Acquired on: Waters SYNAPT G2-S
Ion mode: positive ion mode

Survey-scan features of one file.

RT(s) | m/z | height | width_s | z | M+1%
59 | 229.030 | 1.3e3 | 28 | - | -
59 | 347.031 | 1.2e3 | 15 | - | -
59 | 101.976 | 7.3e2 | 20 | - | -
59 | 172.095 | 6.4e2 | 37 | - | -
63 | 384.111 | 2.5e3 | 36 | 1 | 33
63 | 212.052 | 2.3e3 | 20 | - | -
63 | 213.122 | 1.4e3 | 37 | - | -
63 | 195.111 | 1.3e3 | 28 | - | -
63 | 223.056 | 1.1e3 | 15 | - | -
63 | 124.990 | 9.8e2 | 23 | - | -
63 | 269.109 | 9.5e2 | 20 | - | -
63 | 227.137 | 8.5e2 | 24 | - | -
63 | 269.159 | 8.1e2 | 20 | - | -
63 | 135.090 | 6.0e2 | 15 | - | -
66 | 288.119 | 2.4e3 | 20 | - | -
66 | 202.142 | 1.9e3 | 25 | - | -
66 | 190.015 | 1.7e3 | 24 | - | -
66 | 177.064 | 1.7e3 | 15 | - | -
66 | 256.090 | 1.7e3 | 20 | - | -
66 | 327.077 | 1.6e3 | 12 | - | -
66 | 197.004 | 1.5e3 | 24 | - | -
66 | 259.076 | 1.2e3 | 33 | - | -
66 | 168.100 | 9.1e2 | 28 | - | -
66 | 230.099 | 8.1e2 | 20 | - | -
66 | 253.074 | 7.1e2 | 20 | - | -
66 | 193.928 | 6.9e2 | 48 | - | -
66 | 313.078 | 6.5e2 | 28 | - | -
66 | 233.981 | 5.9e2 | 25 | - | -
66 | 177.956 | 5.6e2 | 35 | - | -
66 | 151.038 | 5.4e2 | 28 | - | -
71 | 121.064 | 2.3e3 | 13 | - | -
71 | 268.967 | 1.8e3 | 16 | - | -
71 | 213.086 | 1.4e3 | 32 | - | -
71 | 121.075 | 1.1e3 | 23 | - | -
71 | 339.090 | 9.9e2 | 20 | - | -
71 | 169.905 | 6.3e2 | 28 | - | -
71 | 304.080 | 6.1e2 | 28 | - | -
71 | 138.065 | 5.5e2 | 28 | - | -
74 | 156.137 | 2.6e3 | 21 | - | -
74 | 222.036 | 2.6e3 | 20 | - | -
74 | 210.073 | 2.3e3 | 21 | - | -
74 | 167.080 | 2.0e3 | 16 | - | -
74 | 169.046 | 2.0e3 | 32 | - | -
74 | 267.075 | 1.5e3 | 25 | - | -
74 | 297.997 | 1.3e3 | 23 | - | -
74 | 183.074 | 1.1e3 | 37 | - | -
74 | 100.956 | 6.0e2 | 36 | - | -
79 | 256.115 | 2.5e3 | 25 | - | -
79 | 143.033 | 2.3e3 | 21 | - | -
79 | 185.090 | 2.2e3 | 16 | - | -
79 | 209.127 | 2.1e3 | 13 | - | -
79 | 300.048 | 1.6e3 | 23 | - | -
79 | 237.083 | 1.5e3 | 41 | - | -
79 | 207.072 | 6.9e2 | 16 | - | -
79 | 153.910 | 6.8e2 | 40 | - | -
79 | 115.965 | 6.6e2 | 40 | - | -
79 | 159.956 | 6.0e2 | 32 | - | -
79 | 309.175 | 4.4e2 | 36 | - | -
79 | 414.265 | 4.3e2 | 23 | - | -
83 | 103.053 | 2.6e3 | 16 | - | -
83 | 365.042 | 1.8e3 | 21 | - | -
83 | 166.122 | 1.6e3 | 13 | - | -
83 | 167.030 | 1.4e3 | 43 | - | -
83 | 245.892 | 8.3e2 | 28 | - | -
83 | 165.014 | 5.6e2 | 21 | - | -
83 | 141.982 | 5.6e2 | 28 | - | -
83 | 195.929 | 4.7e2 | 35 | - | -
87 | 199.081 | 2.1e3 | 32 | - | -
87 | 186.018 | 5.7e2 | 16 | - | -
91 | 195.910 | 2.5e3 | 32 | - | -
91 | 166.049 | 2.4e3 | 20 | - | -
91 | 190.931 | 1.8e3 | 36 | - | -
91 | 268.907 | 1.5e3 | 28 | - | -
91 | 413.261 | 1.3e3 | 45 | - | -
91 | 208.942 | 9.4e2 | 25 | - | -
91 | 112.955 | 8.3e2 | 40 | - | -
91 | 192.946 | 7.1e2 | 32 | - | -
91 | 167.916 | 6.6e2 | 33 | - | -
91 | 236.937 | 6.4e2 | 23 | - | -
91 | 301.073 | 6.3e2 | 43 | - | -
94 | 250.957 | 2.1e3 | 16 | - | -
94 | 196.131 | 2.0e3 | 15 | - | -
94 | 151.921 | 1.5e3 | 32 | - | -
94 | 169.060 | 1.5e3 | 28 | - | -
94 | 331.062 | 1.4e3 | 16 | - | -
94 | 126.971 | 1.1e3 | 40 | - | -
94 | 139.987 | 9.8e2 | 40 | - | -
94 | 136.047 | 7.5e2 | 25 | - | -
94 | 181.931 | 7.3e2 | 28 | - | -
94 | 218.926 | 7.0e2 | 28 | - | -
94 | 142.965 | 6.4e2 | 40 | - | -
94 | 280.095 | 5.4e2 | 36 | - | -
99 | 130.965 | 9.1e2 | 36 | - | -
103 | 156.063 | 2.6e3 | 17 | - | -
103 | 219.077 | 1.6e3 | 13 | - | -
107 | 132.065 | 2.6e3 | 17 | - | -
111 | 300.086 | 2.4e3 | 17 | - | -
111 | 136.038 | 2.1e3 | 17 | - | -
111 | 156.101 | 1.9e3 | 41 | - | -
111 | 201.073 | 1.5e3 | 17 | - | -
